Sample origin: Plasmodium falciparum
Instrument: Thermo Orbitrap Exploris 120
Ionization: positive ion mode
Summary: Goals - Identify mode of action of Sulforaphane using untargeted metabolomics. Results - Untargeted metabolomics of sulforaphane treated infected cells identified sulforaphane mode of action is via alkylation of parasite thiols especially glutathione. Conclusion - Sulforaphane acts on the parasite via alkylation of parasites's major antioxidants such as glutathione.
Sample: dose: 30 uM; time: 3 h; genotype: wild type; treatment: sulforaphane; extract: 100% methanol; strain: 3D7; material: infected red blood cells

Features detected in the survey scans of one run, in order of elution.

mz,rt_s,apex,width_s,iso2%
902.576,142,7.7e5,9,-
854.575,142,6.9e5,7,-
339.289,142,5.7e5,12,-
674.536,142,3.3e5,5,-
90.395,142,3.1e5,6,-
784.513,143,2.6e6,14,-
760.513,143,1.6e6,17,-
880.591,143,1.2e6,11,-
682.541,143,1.1e6,6,-
834.528,143,9.6e5,10,-
657.529,143,9.1e5,10,-
630.510,143,8.8e5,5,-
904.591,143,7.2e5,10,-
502.317,143,5.6e5,7,-
648.520,143,5.3e5,4,-
72.704,143,4.3e5,5,-
852.560,143,4.2e5,7,-
879.578,143,2.8e5,9,-
686.573,144,2.2e6,17,-
684.557,144,1.6e6,11,-
608.526,144,1.1e6,10,-
882.606,144,6.7e5,7,-
876.560,144,6.6e5,6,-
680.482,145,2.8e6,15,-
638.573,145,2.4e6,16,-
663.454,145,1.8e6,16,-
610.541,145,1.6e6,11,-
778.539,145,1.2e6,11,-
662.574,145,1.2e6,11,-
313.274,145,5.7e5,8,-
798.566,146,1.1e6,10,-
774.565,146,1.1e6,10,-
800.580,146,1.0e6,9,-
612.557,146,7.2e5,8,-
712.492,146,4.8e5,7,-
89.731,146,4.8e5,4,-
698.440,147,1.7e6,9,-
759.256,147,1.2e6,6,-
429.373,147,1.1e6,9,-
950.803,147,5.8e5,6,-
804.554,148,1.6e6,11,-
752.525,148,1.5e6,15,-
687.576,148,1.5e6,12,-
664.457,148,1.1e6,7,-
86.729,149,2.0e6,16,-
833.589,149,2.0e6,21,-
646.297,149,1.8e6,5,-
89.620,149,1.3e6,11,-
705.526,149,1.1e6,6,-
774.486,149,9.2e5,6,-
87.064,150,2.4e6,30,-
81.396,150,2.3e6,74,-
84.062,150,2.1e6,30,-
87.288,150,1.7e6,69,-
89.955,150,1.6e6,34,-
823.604,150,9.9e5,10,-
86.840,150,9.0e5,9,-
802.597,150,8.9e5,8,-
84.174,150,8.2e5,8,-
513.319,150,7.9e5,7,-
826.596,150,7.7e5,6,-
824.581,150,7.4e5,10,-
793.557,150,6.8e5,6,-
728.523,150,2.2e6,26,-
81.507,150,8.3e5,11,-
720.121,151,2.4e6,25,-
618.893,151,2.3e6,5,-
763.812,151,1.2e6,10,-
702.943,151,9.6e5,7,-
749.249,151,9.5e5,5,-
747.220,151,9.1e5,7,-
709.890,152,2.6e6,6,-
760.628,152,2.6e6,17,-
704.524,152,2.5e6,36,-
729.792,152,2.2e6,30,-
795.573,152,2.1e6,50,-
708.545,152,1.6e6,12,-
692.523,152,1.2e6,12,-
759.032,152,1.2e6,5,-
662.419,152,1.1e6,6,-
618.792,153,2.4e6,14,-
610.088,153,2.3e6,5,-
636.221,153,2.0e6,22,-
700.107,153,1.7e6,5,-
734.907,153,1.5e6,16,-
678.507,153,1.1e6,10,-
802.378,154,1.3e6,10,-
690.508,154,1.3e6,16,-
648.593,154,1.3e6,14,-
675.648,155,2.5e6,18,-
807.628,155,2.3e6,8,-
656.324,155,2.2e6,14,-
676.205,155,2.0e6,21,-
757.975,155,1.9e6,21,-
763.729,155,1.9e6,5,-
660.326,155,1.9e6,7,-
648.228,155,1.4e6,11,-
708.697,155,1.0e6,5,-
729.681,156,2.7e6,14,-
631.733,156,2.6e6,8,-
